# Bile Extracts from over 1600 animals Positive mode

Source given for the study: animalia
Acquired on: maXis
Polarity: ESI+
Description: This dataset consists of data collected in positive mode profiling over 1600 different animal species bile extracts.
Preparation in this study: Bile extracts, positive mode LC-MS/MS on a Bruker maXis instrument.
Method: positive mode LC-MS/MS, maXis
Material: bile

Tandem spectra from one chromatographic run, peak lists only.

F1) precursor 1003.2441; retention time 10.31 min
```
(226.9491 10)
(299.0623 16)
(355.0717 31)
(356.0702 15)
(357.0668 15)
(359.0284 13)
(360.0285 10)
(371.1004 17)
(373.0865 9)
(1003.2446 100)
```

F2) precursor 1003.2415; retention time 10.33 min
```
(226.9507 29)
(301.0647 10)
(355.0632 25)
(356.0699 30)
(357.0749 11)
(359.0195 15)
(371.1002 12)
(430.0851 11)
(431.0936 12)
(1003.2531 100)
```

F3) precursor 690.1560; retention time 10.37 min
```
(167.0563 24)
(239.0909 14)
(240.0919 18)
(301.0522 15)
(359.0325 17)
(360.0295 23)
(361.0243 36)
(362.0288 22)
(431.0850 15)
(690.1583 100)
```

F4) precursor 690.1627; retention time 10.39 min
```
(167.0581 25)
(216.9197 19)
(226.9555 24)
(241.0961 25)
(358.0612 29)
(359.0352 32)
(360.0332 30)
(361.0270 36)
(687.6467 21)
(690.1635 100)
```

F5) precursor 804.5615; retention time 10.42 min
```
(146.9812 63)
(184.0720 100)
(185.0661 11)
(264.2706 12)
(599.5042 14)
(619.4698 22)
(620.4722 14)
(621.4985 22)
(745.4892 14)
(804.5507 14)
```

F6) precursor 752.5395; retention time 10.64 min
```
(146.9804 8)
(184.0709 29)
(569.4517 4)
(616.3685 3)
(616.5616 100)
(617.4633 3)
(617.5626 51)
(618.5695 15)
(693.4349 4)
```

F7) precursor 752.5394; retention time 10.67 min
```
(124.9945 3)
(146.9806 10)
(184.0342 3)
(184.0726 34)
(547.4694 4)
(616.4357 8)
(616.5656 100)
(617.5688 42)
(618.5797 12)
(686.6390 4)
```

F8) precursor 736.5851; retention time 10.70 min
```
(184.0709 5)
(668.5925 100)
(669.6009 48)
(670.6028 11)
```

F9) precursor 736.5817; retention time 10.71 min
```
(184.0602 4)
(184.0729 4)
(668.5954 100)
(669.6002 43)
(670.5920 10)
```

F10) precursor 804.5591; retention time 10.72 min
```
(146.9808 29)
(184.0741 58)
(599.4892 9)
(619.4736 9)
(621.4851 15)
(668.5928 100)
(669.5948 52)
(670.5983 11)
(670.6261 12)
(745.4761 11)
```

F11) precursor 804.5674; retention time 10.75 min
```
(146.9805 35)
(184.0720 56)
(264.2683 8)
(599.5162 10)
(619.4709 14)
(621.4763 20)
(622.4836 12)
(668.5891 100)
(669.5993 40)
(745.4734 10)
```

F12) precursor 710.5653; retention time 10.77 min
```
(642.3577 3)
(642.5764 100)
(643.4413 4)
(643.5801 34)
(644.5840 11)
```

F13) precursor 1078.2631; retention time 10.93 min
```
(299.0620 18)
(355.0690 36)
(356.0686 20)
(357.0686 19)
(359.0244 21)
(371.0935 19)
(372.1013 14)
(429.0825 15)
(431.0751 15)
(1078.2661 100)
```

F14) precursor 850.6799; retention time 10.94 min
```
(146.9816 26)
(158.9693 7)
(595.4755 7)
(596.4835 8)
(720.4738 10)
(724.4936 9)
(779.5430 15)
(782.5471 9)
(783.5740 7)
(850.6823 100)
```

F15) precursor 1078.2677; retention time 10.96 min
```
(299.0610 24)
(301.0617 13)
(355.0673 47)
(356.0663 23)
(357.0593 20)
(359.0280 12)
(371.0956 25)
(375.0869 15)
(429.0824 14)
(1078.2689 100)
```

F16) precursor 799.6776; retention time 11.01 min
```
(146.9792 27)
(183.1702 12)
(184.0716 47)
(495.4348 13)
(543.4270 14)
(577.5236 13)
(619.4683 17)
(662.6099 16)
(663.6060 15)
(799.6823 100)
```

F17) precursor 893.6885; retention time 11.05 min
```
(158.9673 11)
(226.9516 18)
(359.0325 9)
(543.4265 13)
(645.4896 9)
(823.5508 9)
(825.6972 100)
(826.6807 44)
(827.6852 11)
(828.5212 9)
```

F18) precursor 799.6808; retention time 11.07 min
```
(146.9835 26)
(184.0722 37)
(521.4196 9)
(549.4857 6)
(571.4761 8)
(577.4999 8)
(616.4874 8)
(619.4719 7)
(662.6007 8)
(799.6793 100)
```

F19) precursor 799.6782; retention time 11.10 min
```
(109.0964 12)
(146.9811 14)
(184.0683 20)
(495.4337 8)
(496.4397 8)
(549.4858 12)
(571.4653 10)
(619.4570 12)
(743.4293 8)
(799.6781 100)
```

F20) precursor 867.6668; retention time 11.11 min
```
(495.4379 8)
(517.4229 6)
(521.4579 5)
(543.4429 6)
(571.4716 8)
(799.6765 100)
(800.5544 10)
(800.6769 63)
(801.6481 10)
(801.6947 21)
```

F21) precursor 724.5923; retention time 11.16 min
```
(146.9789 7)
(336.3357 6)
(542.4755 13)
(656.5919 100)
(657.4495 9)
(657.4970 7)
(657.6017 54)
(658.6002 15)
(666.4888 18)
(685.4391 12)
```

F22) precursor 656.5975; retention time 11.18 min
```
(262.2567 2)
(264.2733 2)
(656.5959 100)
```

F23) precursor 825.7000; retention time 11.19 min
```
(123.1183 10)
(521.4483 16)
(543.4374 12)
(549.4590 11)
(575.4990 9)
(597.4876 11)
(639.5119 9)
(645.4880 10)
(769.4759 9)
(825.6987 100)
```

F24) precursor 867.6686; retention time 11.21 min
```
(495.4219 6)
(517.4262 7)
(521.4590 8)
(543.4420 6)
(577.5255 6)
(599.5111 6)
(799.6812 100)
(800.6845 55)
(801.6934 12)
(865.6809 7)
```

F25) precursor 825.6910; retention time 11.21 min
```
(146.9755 13)
(184.0731 7)
(521.4641 13)
(570.4421 9)
(625.5181 15)
(639.4974 11)
(645.4918 11)
(646.4792 8)
(764.4781 7)
(825.6916 100)
```

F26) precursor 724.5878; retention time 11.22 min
```
(146.9813 14)
(542.4930 24)
(543.4551 9)
(656.4734 11)
(656.5958 100)
(657.5990 44)
(658.6110 9)
(666.4747 10)
(685.3375 12)
(685.4332 15)
```

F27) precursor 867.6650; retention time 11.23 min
```
(521.4523 11)
(543.4335 6)
(571.4648 5)
(799.6857 100)
(800.6786 63)
(801.6151 7)
(801.6830 20)
(864.6482 10)
(864.7092 11)
(865.7211 9)
```

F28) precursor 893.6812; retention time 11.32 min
```
(146.9804 8)
(265.2427 6)
(521.4634 10)
(543.4435 9)
(549.4568 7)
(625.5142 7)
(825.5786 11)
(825.6879 100)
(826.7019 70)
(827.7083 23)
```

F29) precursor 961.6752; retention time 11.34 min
```
(571.4718 7)
(597.5064 6)
(825.5114 6)
(825.5677 7)
(825.6450 22)
(825.6965 100)
(826.5885 8)
(826.6987 59)
(827.6060 6)
(827.7304 10)
```

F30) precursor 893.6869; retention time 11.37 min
```
(146.9810 9)
(523.4697 7)
(543.4373 15)
(597.4842 7)
(825.5322 11)
(825.6978 100)
(826.4954 6)
(826.6964 60)
(827.6402 8)
(827.6920 22)
```

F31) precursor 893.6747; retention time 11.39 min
```
(146.9811 5)
(543.4366 5)
(575.5105 5)
(597.4815 8)
(625.5185 6)
(825.5044 9)
(825.6887 100)
(826.4711 5)
(826.6932 71)
(827.6886 13)
```

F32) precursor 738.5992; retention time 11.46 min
```
(670.6115 100)
(671.4487 3)
(671.5167 8)
(671.6087 37)
(672.6182 11)
```

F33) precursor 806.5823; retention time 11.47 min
```
(146.9804 16)
(184.0721 20)
(621.4197 7)
(621.4862 12)
(622.4981 9)
(623.4864 6)
(670.6082 100)
(671.6188 46)
(672.6141 10)
(745.4827 9)
```

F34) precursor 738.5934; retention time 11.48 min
```
(670.6076 100)
(671.6120 47)
(672.6207 10)
```

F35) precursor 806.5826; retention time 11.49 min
```
(146.9790 17)
(184.0733 24)
(599.4937 5)
(621.4656 10)
(622.4932 6)
(670.4703 6)
(670.6078 100)
(671.5371 7)
(671.6104 45)
(672.6044 9)
```

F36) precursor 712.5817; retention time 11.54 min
```
(644.5947 100)
(645.5970 43)
(646.5994 11)
```

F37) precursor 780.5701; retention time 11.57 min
```
(146.9789 35)
(184.0737 77)
(574.4921 8)
(595.4683 16)
(644.4490 8)
(644.5947 100)
(645.6006 44)
(646.6115 14)
(719.4647 8)
(778.5136 13)
```

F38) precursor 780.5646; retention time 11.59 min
```
(146.9801 41)
(184.0720 75)
(573.4905 11)
(595.4694 22)
(596.4590 8)
(644.5914 100)
(645.5933 46)
(646.5985 11)
(719.4619 14)
(778.5377 19)
```

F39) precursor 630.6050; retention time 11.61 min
```
(230.1063 6)
(250.2552 6)
(252.2686 14)
(264.2643 100)
(265.2376 9)
(265.2751 29)
(282.2720 12)
(628.5137 6)
(628.5901 8)
(630.6042 12)
```

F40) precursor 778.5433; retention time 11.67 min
```
(146.9804 52)
(184.0742 64)
(573.4772 22)
(574.4879 11)
(595.4719 40)
(596.4728 13)
(644.5997 100)
(645.6089 35)
(719.4678 24)
(778.5350 20)
```

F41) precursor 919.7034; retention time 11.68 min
```
(226.9463 15)
(294.9388 7)
(547.4909 7)
(571.4731 8)
(623.4971 8)
(851.5770 14)
(851.7134 100)
(852.7134 47)
(853.7017 13)
(855.7695 6)
```

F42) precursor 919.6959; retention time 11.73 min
```
(226.9521 19)
(571.4662 8)
(851.5574 8)
(851.6028 15)
(851.7104 100)
(852.5937 9)
(852.6920 53)
(853.6194 10)
(853.7189 20)
(855.7308 13)
```

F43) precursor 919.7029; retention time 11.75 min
```
(226.9480 13)
(572.4692 6)
(601.5150 6)
(851.5707 9)
(851.7043 100)
(852.5106 6)
(852.5975 7)
(852.7173 60)
(853.7067 26)
(855.7418 6)
```

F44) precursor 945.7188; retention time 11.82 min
```
(158.9632 10)
(226.9508 11)
(573.4758 10)
(670.6254 8)
(877.7359 100)
(878.7391 65)
(879.6661 8)
(879.7337 18)
(881.6855 10)
(881.7679 22)
```

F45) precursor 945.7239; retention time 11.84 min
```
(158.9555 8)
(226.9530 8)
(575.5190 12)
(597.4880 8)
(877.7341 100)
(878.7308 54)
(879.6595 9)
(879.7068 17)
(879.7403 22)
(881.7443 18)
```

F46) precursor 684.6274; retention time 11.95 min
```
(682.7141 5)
(684.6229 100)
```

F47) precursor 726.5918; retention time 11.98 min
```
(146.9817 8)
(542.4906 12)
(543.4948 6)
(658.4871 10)
(658.6085 100)
(659.5186 7)
(659.6053 46)
(660.6196 17)
(666.4709 6)
(685.4145 6)
```

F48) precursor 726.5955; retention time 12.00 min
```
(184.0758 16)
(542.4720 16)
(544.4933 4)
(658.5073 18)
(658.6105 100)
(659.6179 43)
(660.6009 12)
(666.4630 7)
(685.4343 10)
(686.4436 7)
```

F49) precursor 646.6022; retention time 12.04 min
```
(262.2582 24)
(264.2728 100)
(265.2538 22)
(266.2870 26)
(278.2813 18)
(282.2749 19)
(284.2935 45)
(632.6240 32)
(644.5983 62)
```

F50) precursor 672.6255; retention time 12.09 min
```
(651.6428 5)
(670.5917 13)
(670.6109 14)
(672.6275 100)
```

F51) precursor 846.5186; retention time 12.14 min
```
(146.9805 100)
(184.0717 13)
(573.4764 14)
(595.4615 47)
(596.4708 17)
(719.4580 57)
(720.4725 20)
(778.5303 60)
(779.5326 22)
(782.5621 14)
```

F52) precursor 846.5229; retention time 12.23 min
```
(146.9796 95)
(226.9499 39)
(573.4961 12)
(595.4649 62)
(596.4751 28)
(719.4608 58)
(720.4647 22)
(778.5367 100)
(779.5401 47)
(780.5472 10)
```

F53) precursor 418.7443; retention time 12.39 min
```
(163.0088 61)
(176.9884 32)
(181.0288 52)
(184.0695 100)
(190.9994 28)
(201.0051 34)
(333.1447 29)
(357.1596 46)
(358.1656 31)
(359.1678 65)
```

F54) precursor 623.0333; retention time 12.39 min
```
(351.9606 12)
(393.9734 19)
(413.9793 11)
(415.9724 17)
(455.9891 20)
(475.9935 23)
(477.9915 36)
(540.0037 100)
(558.0205 26)
(623.0353 83)
```

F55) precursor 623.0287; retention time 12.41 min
```
(393.9684 33)
(413.9704 14)
(415.9734 15)
(455.9853 18)
(475.9687 20)
(477.9883 39)
(540.0067 90)
(541.0059 14)
(558.0128 39)
(623.0306 100)
```

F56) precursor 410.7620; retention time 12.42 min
```
(124.9985 13)
(163.0143 34)
(181.0261 13)
(184.0740 22)
(216.9731 13)
(335.1853 15)
(337.2050 42)
(343.1911 100)
(344.1859 18)
(361.2036 54)
```

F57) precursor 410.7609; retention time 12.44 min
```
(124.9979 13)
(163.0155 12)
(184.0740 29)
(216.9780 10)
(264.2692 10)
(335.1998 11)
(337.1953 35)
(343.1952 100)
(344.1972 36)
(361.1999 38)
```

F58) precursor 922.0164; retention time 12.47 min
```
(102.0600 4)
(184.0734 5)
(209.9568 4)
(301.1383 11)
(355.2833 4)
(478.3317 4)
(642.9702 4)
(677.0441 4)
(783.6285 4)
(922.0118 100)
```

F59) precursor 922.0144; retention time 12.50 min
```
(204.0242 4)
(236.9051 4)
(301.1400 27)
(341.2608 5)
(453.9438 5)
(622.0270 5)
(623.8448 5)
(673.6387 5)
(790.9434 5)
(922.0145 100)
```

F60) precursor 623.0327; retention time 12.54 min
```
(393.9666 20)
(413.9771 15)
(415.9750 11)
(455.9888 20)
(475.9939 20)
(477.9886 41)
(540.0058 100)
(541.0120 12)
(558.0190 34)
(623.0328 84)
```

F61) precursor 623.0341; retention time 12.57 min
```
(331.9530 16)
(393.9722 25)
(413.9774 15)
(415.9755 16)
(455.9883 19)
(475.9951 22)
(477.9896 40)
(540.0081 100)
(558.0203 31)
(623.0343 99)
```

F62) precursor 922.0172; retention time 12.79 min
```
(177.0132 2)
(301.1464 10)
(358.9622 2)
(498.9377 2)
(601.9012 2)
(677.9582 3)
(768.9770 2)
(789.9166 2)
(789.9765 3)
(922.0087 100)
```

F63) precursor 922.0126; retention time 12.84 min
```
(177.0141 2)
(210.0596 2)
(301.1359 12)
(303.1426 3)
(565.9700 2)
(644.0204 3)
(677.9648 3)
(678.9621 2)
(790.0056 2)
(922.0140 100)
```

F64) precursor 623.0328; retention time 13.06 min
```
(331.9533 15)
(393.9727 26)
(413.9765 15)
(455.9883 19)
(475.9952 23)
(477.9899 39)
(540.0063 100)
(541.0106 15)
(558.0170 32)
(623.0319 88)
```

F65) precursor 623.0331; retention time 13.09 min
```
(331.9519 12)
(393.9694 25)
(413.9769 16)
(415.9733 14)
(455.9891 23)
(475.9917 20)
(477.9899 39)
(540.0064 100)
(558.0181 32)
(623.0318 87)
```

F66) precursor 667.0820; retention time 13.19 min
```
(478.0045 5)
(540.0035 16)
(621.7125 3)
(621.8183 6)
(622.0295 100)
(623.0341 18)
(624.0213 3)
```

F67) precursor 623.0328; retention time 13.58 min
```
(331.9532 15)
(393.9700 22)
(413.9795 14)
(415.9735 13)
(455.9866 22)
(475.9937 25)
(477.9893 39)
(540.0053 100)
(558.0145 33)
(623.0316 95)
```
